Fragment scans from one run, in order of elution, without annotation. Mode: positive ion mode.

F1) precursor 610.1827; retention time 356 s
610.178 = 958
355.067 = 1000
332.228 = 105
307.094 = 202
295.103 = 49
290.266 = 733
281.061 = 145
281.049 = 145
267.001 = 516
242.242 = 179
221.081 = 43
215.065 = 84
193.082 = 80
147.063 = 105
147.042 = 140
73.051 = 197

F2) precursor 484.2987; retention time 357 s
290.265 = 1000
242.245 = 291
86.064 = 83

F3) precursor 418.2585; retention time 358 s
401.209 = 1000
329.161 = 175
245.181 = 202
228.099 = 195
201.112 = 457
183.100 = 523
135.080 = 75
131.084 = 111
129.055 = 494
119.085 = 105
113.025 = 103
111.044 = 509
101.068 = 65
97.064 = 95
83.051 = 176
67.054 = 53
55.056 = 227
46.068 = 773

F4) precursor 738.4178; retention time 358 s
721.417 = 569
721.381 = 1000
703.375 = 194
693.385 = 115
676.374 = 114
608.314 = 108
608.290 = 108
556.309 = 310
461.246 = 94
443.229 = 246
437.199 = 92
364.204 = 56
332.187 = 133
290.262 = 87
233.155 = 45
201.091 = 62
120.080 = 48

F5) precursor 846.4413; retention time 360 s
432.237 = 224
415.209 = 1000
295.117 = 42
281.138 = 115
135.081 = 83
119.085 = 231

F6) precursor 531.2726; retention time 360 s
531.271 = 211
263.129 = 96
133.066 = 144
119.086 = 1000

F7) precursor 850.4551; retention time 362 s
437.193 = 1000
435.249 = 44
434.246 = 63
433.245 = 51
418.217 = 114
417.217 = 152
416.219 = 117
415.213 = 80
120.089 = 54
119.086 = 84

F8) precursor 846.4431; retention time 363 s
432.238 = 247
415.211 = 1000
281.139 = 97
135.081 = 78
119.086 = 232

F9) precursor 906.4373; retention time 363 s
492.236 = 382
492.131 = 43
437.192 = 48
432.238 = 288
415.213 = 1000
281.135 = 93
135.080 = 49
119.086 = 216

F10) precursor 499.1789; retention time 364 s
471.164 = 42
453.156 = 1000
365.087 = 89
277.075 = 152
259.063 = 216
233.048 = 113
229.057 = 77
215.044 = 51
185.011 = 140
124.991 = 324
119.085 = 49
98.975 = 162

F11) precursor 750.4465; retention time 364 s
750.438 = 51
438.201 = 146
437.192 = 1000
336.251 = 572

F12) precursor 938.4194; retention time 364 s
938.424 = 1000
920.334 = 57
903.524 = 19
663.297 = 16
566.301 = 30
559.234 = 133
517.213 = 14
473.202 = 135
437.216 = 26
432.230 = 78
415.206 = 159
413.170 = 25
387.151 = 110
329.087 = 23
327.148 = 56
327.136 = 45
301.128 = 22
259.117 = 40
241.117 = 19
241.109 = 29
155.070 = 244
69.036 = 83

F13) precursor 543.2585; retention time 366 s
507.254 = 145
441.191 = 806
437.193 = 403
357.125 = 212
339.125 = 1000
311.123 = 85
307.110 = 84
307.098 = 335
289.088 = 82
279.105 = 362
216.072 = 188
215.072 = 516
187.069 = 66
137.057 = 272

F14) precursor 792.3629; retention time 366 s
792.357 = 1000
689.289 = 78
517.222 = 45
413.176 = 151
345.155 = 37
327.143 = 125
279.088 = 33
241.116 = 46
241.104 = 138
155.071 = 270
69.035 = 123

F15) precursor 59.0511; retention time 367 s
59.052 = 175
53.004 = 49
44.031 = 73
43.021 = 1000
42.891 = 58
42.013 = 90
41.042 = 80

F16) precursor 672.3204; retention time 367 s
672.326 = 1000
654.430 = 201
654.383 = 784
637.328 = 72
626.430 = 215
626.319 = 411
626.288 = 143
610.373 = 71
507.351 = 97
507.328 = 338
506.328 = 161
408.264 = 58
407.268 = 58
407.255 = 216
394.269 = 85
394.253 = 85
393.248 = 71
332.220 = 78
294.181 = 61
210.136 = 62
168.114 = 56
107.056 = 104

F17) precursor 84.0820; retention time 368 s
43.057 = 172
42.038 = 1000
41.043 = 323

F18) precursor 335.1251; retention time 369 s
335.130 = 1000
317.197 = 147
173.130 = 48
163.087 = 70
107.050 = 38
67.054 = 45

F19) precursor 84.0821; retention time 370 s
57.935 = 65
43.056 = 119
42.037 = 1000
41.041 = 232

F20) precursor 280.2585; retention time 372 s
168.123 = 68
150.027 = 812
149.024 = 1000
135.117 = 61
121.032 = 231
93.034 = 68
65.041 = 57
57.072 = 93

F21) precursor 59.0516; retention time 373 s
59.048 = 96
53.004 = 62
44.027 = 57
43.021 = 1000
42.893 = 54
42.013 = 86
41.045 = 88

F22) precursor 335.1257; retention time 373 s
335.122 = 1000
91.056 = 50
79.053 = 23
77.043 = 23

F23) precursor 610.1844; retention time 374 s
610.184 = 292
569.274 = 90
508.182 = 64
400.997 = 95
400.972 = 95
355.071 = 1000
316.221 = 67
281.054 = 372
266.998 = 347
221.081 = 140
73.049 = 48

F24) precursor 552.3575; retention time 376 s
511.338 = 1000
511.297 = 150
295.129 = 76
193.093 = 215
163.075 = 268
107.046 = 194

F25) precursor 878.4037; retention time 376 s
878.395 = 1000
861.383 = 32
861.360 = 32
775.312 = 23
585.264 = 13
585.244 = 33
539.253 = 25
499.239 = 36
499.225 = 49
431.183 = 70
413.177 = 55
345.169 = 15
345.149 = 10
327.152 = 111
259.115 = 22
241.108 = 133
173.081 = 11
155.071 = 249
69.035 = 78

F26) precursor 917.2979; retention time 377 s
771.233 = 354
625.205 = 255
625.174 = 955
608.184 = 94
608.161 = 1000
608.126 = 63
591.145 = 371
281.043 = 85
280.074 = 43
279.068 = 43

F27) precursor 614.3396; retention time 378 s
597.389 = 141
591.326 = 105
591.299 = 105
573.343 = 259
573.307 = 1000
527.324 = 264
527.301 = 858
509.291 = 391
336.249 = 172

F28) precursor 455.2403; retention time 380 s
455.236 = 1000
437.314 = 65
363.263 = 15
263.192 = 38
177.123 = 31
177.089 = 31
165.092 = 20
133.070 = 9
133.063 = 27
121.100 = 34
107.050 = 8

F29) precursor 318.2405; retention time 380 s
318.243 = 1000
83.085 = 51
67.056 = 69
56.967 = 85

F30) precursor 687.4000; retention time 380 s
687.390 = 1000
585.266 = 88
483.193 = 80
483.171 = 133
427.222 = 25
392.241 = 72
378.251 = 94
356.191 = 149
261.212 = 78
215.128 = 107
215.103 = 18
137.062 = 14

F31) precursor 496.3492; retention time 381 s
496.353 = 904
468.352 = 1000
383.266 = 543
365.249 = 212
355.268 = 279
327.201 = 134
267.150 = 60
197.166 = 78
196.108 = 104
171.148 = 48
142.145 = 88
129.102 = 252
120.078 = 424
86.099 = 154
84.082 = 422
80.047 = 66
56.051 = 55

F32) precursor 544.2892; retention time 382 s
544.283 = 626
509.378 = 186
425.188 = 724
323.130 = 1000
291.096 = 317
237.119 = 95
229.138 = 141
119.085 = 135
105.068 = 42
86.094 = 153

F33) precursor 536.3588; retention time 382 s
536.354 = 199
503.097 = 48
501.326 = 336
501.305 = 48
415.053 = 87
415.029 = 44
341.021 = 79
281.050 = 1000
265.016 = 175
221.086 = 96
147.066 = 130
146.064 = 52
145.065 = 52
121.068 = 71

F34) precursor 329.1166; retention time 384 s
329.112 = 88
314.091 = 1000
301.119 = 56
215.097 = 48
215.081 = 143
98.984 = 724
95.084 = 94
93.073 = 94
69.069 = 54
67.056 = 185

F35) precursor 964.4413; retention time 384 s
964.439 = 1000
671.283 = 24
603.269 = 45
585.249 = 89
517.226 = 63
499.226 = 41
499.198 = 10
431.192 = 86
413.181 = 93
345.152 = 60
327.148 = 203
241.106 = 107
155.069 = 256
69.036 = 62

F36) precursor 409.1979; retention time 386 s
391.285 = 1000
181.081 = 681
134.068 = 390
133.060 = 772
119.084 = 368
107.048 = 349
105.072 = 173
79.057 = 150

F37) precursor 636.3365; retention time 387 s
485.216 = 559
483.673 = 49
390.256 = 44
383.148 = 1000
351.132 = 145
341.290 = 41
278.241 = 194
235.149 = 102
199.174 = 141
86.096 = 41

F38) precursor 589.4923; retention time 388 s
318.240 = 732
294.266 = 134
294.243 = 1000
278.250 = 65
277.218 = 585
245.104 = 184
227.093 = 236
209.080 = 113
155.076 = 49
107.088 = 162
101.061 = 79
83.051 = 196

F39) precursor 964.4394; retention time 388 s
964.435 = 1000
947.439 = 20
947.404 = 8
861.384 = 19
775.333 = 54
757.326 = 11
671.304 = 23
603.273 = 19
603.239 = 9
585.248 = 16
517.228 = 47
499.231 = 19
499.208 = 32
431.194 = 48
413.178 = 63
345.158 = 79
327.151 = 50
327.132 = 7
241.106 = 111
173.082 = 9
155.071 = 139
69.037 = 22

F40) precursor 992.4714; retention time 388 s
992.468 = 1000
969.384 = 394
969.340 = 44
841.340 = 27
711.300 = 50
603.407 = 46
539.218 = 174
155.067 = 105

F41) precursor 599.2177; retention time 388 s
599.214 = 1000
499.666 = 99
499.162 = 341
436.149 = 70
426.114 = 63
425.115 = 232
411.130 = 56
399.110 = 227
365.090 = 59
343.069 = 60
336.095 = 129
327.142 = 116
281.066 = 106
249.044 = 66
235.028 = 79
227.093 = 186
194.995 = 65
139.008 = 79
101.060 = 77
97.028 = 71
83.050 = 381
55.056 = 60

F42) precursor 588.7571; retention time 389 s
571.258 = 42
553.209 = 69
489.208 = 58
489.181 = 116
471.197 = 95
453.159 = 162
327.142 = 531
246.110 = 46
245.100 = 516
227.091 = 1000
209.081 = 232
127.037 = 118
109.029 = 70
101.058 = 172
97.026 = 83
83.049 = 918
55.056 = 106

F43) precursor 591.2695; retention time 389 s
574.302 = 205
491.188 = 177
489.197 = 278
469.166 = 148
428.164 = 236
409.137 = 1000
381.133 = 223
350.119 = 171
327.146 = 444
315.144 = 142
313.077 = 313
309.131 = 231
279.093 = 172
278.247 = 229
245.101 = 446
237.096 = 211
227.093 = 882
219.051 = 161
209.060 = 157
101.060 = 155
97.029 = 185
83.050 = 771

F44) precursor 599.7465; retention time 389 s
529.169 = 128
499.665 = 339
499.158 = 140
425.114 = 238
412.122 = 113
411.126 = 119
409.158 = 94
399.106 = 250
349.132 = 107
327.145 = 545
309.130 = 119
281.066 = 102
235.027 = 93
228.093 = 96
227.092 = 644
209.082 = 121
185.079 = 102
139.005 = 111
101.059 = 127
97.028 = 144
83.049 = 1000
55.056 = 113

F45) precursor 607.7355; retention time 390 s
543.118 = 99
503.103 = 96
443.085 = 538
441.075 = 60
415.078 = 289
409.194 = 115
383.060 = 139
327.157 = 77
294.247 = 73
283.035 = 48
283.008 = 334
277.218 = 95
261.219 = 46
255.047 = 91
227.090 = 554
209.088 = 175
197.016 = 60
127.039 = 48
101.060 = 115
83.050 = 1000

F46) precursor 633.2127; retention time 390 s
616.336 = 187
610.713 = 279
610.215 = 186
588.334 = 137
453.273 = 80
425.111 = 58
365.110 = 72
349.113 = 53
338.265 = 1000
337.178 = 104
318.231 = 201
290.193 = 96
283.140 = 63
249.077 = 119
177.053 = 200
86.093 = 70
83.050 = 51

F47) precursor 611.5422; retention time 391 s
593.348 = 44
356.077 = 85
355.064 = 60
318.239 = 274
316.282 = 216
316.226 = 1000
298.289 = 133
298.272 = 258
296.259 = 218
295.249 = 47
294.239 = 109
281.244 = 174
281.051 = 45
280.279 = 45
278.247 = 332
263.243 = 125
245.229 = 127
243.217 = 120
163.149 = 46
161.133 = 75
139.112 = 53
83.049 = 49

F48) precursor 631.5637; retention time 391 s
600.225 = 184
596.373 = 184
553.292 = 88
338.270 = 1000
338.239 = 104
336.246 = 793
318.254 = 168
318.234 = 134
316.299 = 234
316.276 = 401
316.223 = 817
311.137 = 99
298.275 = 501
282.253 = 95
281.247 = 394
280.271 = 126
263.234 = 198
243.209 = 88
155.138 = 70
154.126 = 70
137.132 = 88
83.090 = 120

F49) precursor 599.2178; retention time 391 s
599.211 = 1000
499.664 = 84
499.162 = 322
436.146 = 63
425.110 = 280
411.128 = 46
399.108 = 227
365.094 = 61
343.070 = 45
336.095 = 124
327.143 = 158
309.062 = 57
281.069 = 113
249.042 = 50
235.026 = 73
227.090 = 168
194.997 = 69
139.006 = 76
101.060 = 77
97.028 = 88
83.049 = 392
55.056 = 43

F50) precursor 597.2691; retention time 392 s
571.239 = 65
507.205 = 97
489.194 = 369
471.186 = 87
453.176 = 94
353.125 = 43
328.148 = 79
327.143 = 757
309.132 = 137
246.106 = 45
245.102 = 551
228.095 = 59
227.091 = 842
209.080 = 193
127.038 = 92
109.029 = 49
101.060 = 165
97.029 = 85
83.050 = 1000
55.056 = 91

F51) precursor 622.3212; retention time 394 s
453.193 = 55
453.175 = 55
293.138 = 709
209.079 = 1000
193.083 = 81
191.071 = 313
181.082 = 209
177.052 = 121
173.072 = 68
161.057 = 49
149.059 = 95
85.065 = 108
57.071 = 59

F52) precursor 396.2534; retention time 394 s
396.253 = 1000
205.072 = 128
190.049 = 129
187.062 = 369
162.052 = 26
159.066 = 119
158.061 = 39
130.063 = 20

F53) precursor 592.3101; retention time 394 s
562.286 = 690
469.207 = 158
411.120 = 295
301.140 = 505
297.272 = 753
293.137 = 374
293.118 = 499
280.235 = 365
280.227 = 609
278.247 = 486
267.079 = 357
245.101 = 228
227.096 = 165
209.081 = 1000
190.044 = 401
177.053 = 387
163.077 = 832
159.072 = 92
131.043 = 500
103.056 = 222
83.052 = 265
55.057 = 54

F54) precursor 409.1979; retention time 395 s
409.194 = 1000
181.089 = 62
134.069 = 71
133.063 = 221
107.048 = 103
105.073 = 31

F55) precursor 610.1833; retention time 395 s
610.186 = 714
400.966 = 186
395.186 = 184
355.070 = 1000
341.017 = 128
317.245 = 41
317.230 = 330
316.223 = 330
296.267 = 120
281.054 = 523
267.001 = 492
221.084 = 207
147.069 = 56

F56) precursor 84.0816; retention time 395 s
57.935 = 44
43.057 = 209
42.036 = 1000
41.041 = 337

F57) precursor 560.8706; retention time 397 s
544.365 = 591
544.339 = 1000
516.363 = 889
499.318 = 260
492.326 = 260
431.252 = 244
421.272 = 361
403.285 = 157
403.258 = 196
397.280 = 271
393.294 = 233
386.245 = 363
318.193 = 157
318.178 = 382
308.198 = 463
284.197 = 458
239.174 = 151
199.182 = 166
195.111 = 301
167.116 = 253
86.095 = 362
84.081 = 196

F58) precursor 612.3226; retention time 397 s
595.321 = 146
571.295 = 1000
543.295 = 93
525.275 = 869
357.066 = 264
355.072 = 226
343.151 = 222
334.239 = 109
318.238 = 517
317.230 = 480
316.231 = 654
287.128 = 135
281.050 = 335
268.994 = 98
223.142 = 89
213.096 = 117
193.085 = 111
177.090 = 93
163.077 = 216
147.080 = 169
119.050 = 120
107.051 = 124

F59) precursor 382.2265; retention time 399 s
382.227 = 314
364.211 = 263
336.225 = 126
334.205 = 294
318.214 = 1000
314.174 = 61
236.134 = 177
152.041 = 57
135.115 = 53

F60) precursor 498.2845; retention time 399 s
439.221 = 405
181.088 = 358
147.075 = 410
133.065 = 1000
121.070 = 53
119.047 = 53
107.053 = 400
105.068 = 74
91.064 = 184
87.043 = 45

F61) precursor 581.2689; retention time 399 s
581.269 = 1000
395.179 = 84
327.138 = 51
227.092 = 21
83.051 = 128

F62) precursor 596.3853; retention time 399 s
555.331 = 198
555.293 = 149
318.238 = 468
299.269 = 219
296.256 = 145
281.271 = 844
281.247 = 71
280.262 = 1000
264.242 = 171
263.249 = 171
263.232 = 205
246.234 = 165
245.228 = 231
189.176 = 87
133.065 = 73
121.103 = 93
109.103 = 66
107.050 = 44
95.087 = 164

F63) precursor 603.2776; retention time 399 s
557.315 = 317
334.245 = 573
309.139 = 156
293.140 = 767
265.159 = 292
245.080 = 210
209.078 = 1000
191.082 = 650
177.054 = 594
149.062 = 55
95.084 = 131
85.065 = 124

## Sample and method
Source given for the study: unidentified soil organisms
Acquired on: TripleTOF 5600
Sample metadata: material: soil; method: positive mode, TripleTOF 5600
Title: Nitrogen deposition soil samples
